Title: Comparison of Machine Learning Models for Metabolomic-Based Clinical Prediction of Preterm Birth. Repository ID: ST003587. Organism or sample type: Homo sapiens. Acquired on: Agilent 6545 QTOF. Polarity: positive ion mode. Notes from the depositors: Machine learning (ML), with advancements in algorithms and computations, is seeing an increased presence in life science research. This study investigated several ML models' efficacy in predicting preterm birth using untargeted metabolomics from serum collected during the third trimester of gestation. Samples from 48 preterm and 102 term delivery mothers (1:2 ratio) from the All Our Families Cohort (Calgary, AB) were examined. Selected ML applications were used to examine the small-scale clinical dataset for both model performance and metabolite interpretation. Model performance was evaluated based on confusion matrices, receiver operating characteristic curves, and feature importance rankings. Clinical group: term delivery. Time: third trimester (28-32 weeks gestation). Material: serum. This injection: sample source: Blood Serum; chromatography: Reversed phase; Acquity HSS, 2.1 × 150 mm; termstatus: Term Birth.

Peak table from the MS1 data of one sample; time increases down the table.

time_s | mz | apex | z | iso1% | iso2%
652 | 548.352 | 2.2e3 | 1 | 23 | -
652 | 428.801 | 8.8e2 | - | - | -
652 | 438.286 | 1.2e3 | 2 | 53 | -
653 | 431.279 | 2.2e3 | 2 | 44 | -
653 | 649.448 | 1.4e3 | - | - | -
653 | 643.412 | 7.9e2 | 2 | 76 | -
653 | 853.583 | 4.9e2 | - | - | -
654 | 402.263 | 6.6e2 | - | - | -
654 | 314.305 | 9.5e2 | - | - | -
654 | 311.198 | 6.8e2 | - | - | -
654 | 650.451 | 4.5e2 | - | - | -
655 | 839.568 | 6.7e2 | 1 | 50 | -
655 | 140.068 | 6.2e2 | - | - | -
655 | 269.246 | 5.7e2 | - | - | -
655 | 495.292 | 3.3e3 | 1 | 21 | -
655 | 518.367 | 5.9e2 | - | - | -
655 | 341.154 | 5.3e2 | - | - | -
656 | 339.157 | 9.6e2 | - | - | -
656 | 526.841 | 1.1e3 | - | - | -
656 | 280.160 | 5.2e2 | - | - | -
656 | 579.291 | 5.6e2 | - | - | -
657 | 149.024 | 1.7e3 | - | - | -
657 | 279.159 | 1.4e3 | - | - | -
657 | 523.861 | 1.1e3 | - | - | -
657 | 324.216 | 1.3e3 | 1 | 24 | -
657 | 373.234 | 8.1e2 | - | - | -
657 | 640.934 | 5.1e2 | - | - | -
657 | 432.279 | 5.0e2 | - | - | -
658 | 409.198 | 3.4e3 | 1 | 25 | -
658 | 524.363 | 6.7e2 | - | - | -
658 | 445.293 | 4.9e2 | - | - | -
659 | 526.339 | 2.1e3 | 1 | 20 | -
659 | 618.921 | 5.9e2 | - | - | -
660 | 621.399 | 9.2e2 | 2 | 65 | -
661 | 354.263 | 9.6e2 | - | - | -
661 | 253.143 | 4.9e2 | - | - | -
663 | 409.266 | 1.3e3 | 2 | 42 | -
663 | 795.542 | 8.3e2 | - | - | -
664 | 504.326 | 2.2e3 | 1 | 22 | -
664 | 501.848 | 1.0e3 | 2 | 51 | -
665 | 340.393 | 5.8e2 | - | - | -
665 | 327.228 | 3.5e3 | 1 | 19 | -
665 | 429.260 | 5.0e2 | - | - | -
666 | 504.828 | 1.1e3 | 2 | 43 | -
666 | 605.421 | 5.8e2 | - | - | -
666 | 373.234 | 5.0e2 | - | - | -
666 | 596.908 | 6.4e2 | 2 | 68 | -
667 | 283.224 | 2.6e3 | 1 | 15 | -
668 | 327.249 | 5.7e2 | - | - | -
668 | 599.386 | 1.2e3 | 2 | 54 | -
672 | 482.313 | 1.8e3 | - | - | -
672 | 574.895 | 6.7e2 | 2 | 63 | -
673 | 361.177 | 2.6e3 | 1 | 24 | -
673 | 577.373 | 1.2e3 | 2 | 62 | -
673 | 751.516 | 7.8e2 | - | - | -
673 | 482.814 | 9.2e2 | - | - | -
673 | 479.835 | 9.0e2 | - | - | -
674 | 581.364 | 4.8e2 | - | - | -
674 | 366.206 | 9.7e2 | - | - | -
675 | 595.380 | 5.2e2 | - | - | -
676 | 349.177 | 1.5e3 | 1 | 26 | -
676 | 391.187 | 1.1e3 | - | - | -
677 | 551.354 | 5.8e2 | - | - | -
678 | 439.188 | 1.4e3 | 1 | 32 | 33
678 | 507.328 | 8.2e2 | - | - | -
679 | 385.168 | 9.9e2 | - | - | -
679 | 509.306 | 1.2e3 | 1 | 27 | -
679 | 211.112 | 8.1e2 | - | - | -
679 | 463.301 | 7.2e2 | - | - | -
680 | 457.822 | 6.8e2 | 2 | 50 | -
680 | 532.382 | 4.9e2 | - | - | -
680 | 405.224 | 1.4e3 | 1 | 27 | -
680 | 419.275 | 6.0e2 | - | - | -
680 | 321.238 | 5.2e2 | - | - | -
681 | 375.249 | 7.1e2 | - | - | -
681 | 362.180 | 4.6e2 | - | - | -
681 | 460.300 | 1.4e3 | 2 | 47 | -
682 | 373.234 | 1.3e3 | 1 | 26 | -
682 | 555.360 | 1.0e3 | - | - | -
682 | 396.310 | 6.7e2 | - | - | -
682 | 552.882 | 5.6e2 | - | - | -
682 | 467.809 | 4.9e2 | - | - | -
684 | 467.308 | 1.0e3 | - | - | -
684 | 707.489 | 4.8e2 | - | - | -
684 | 555.862 | 6.3e2 | - | - | -
685 | 361.177 | 1.9e3 | - | - | -
687 | 533.347 | 7.6e2 | 2 | 70 | -
687 | 313.213 | 4.8e2 | - | - | -
687 | 327.228 | 2.4e3 | 1 | 18 | -
687 | 479.260 | 9.8e2 | - | - | -
687 | 530.869 | 5.8e2 | - | - | -
687 | 350.304 | 5.3e2 | - | - | -
688 | 723.427 | 1.5e3 | 1 | 31 | -
689 | 321.239 | 8.3e2 | - | - | -
689 | 561.396 | 5.0e2 | - | - | -
690 | 325.213 | 9.1e2 | - | - | -
690 | 116.971 | 5.8e2 | - | - | -
690 | 303.231 | 6.0e2 | - | - | -
692 | 233.190 | 8.4e2 | - | - | -
693 | 473.344 | 5.9e2 | - | - | -
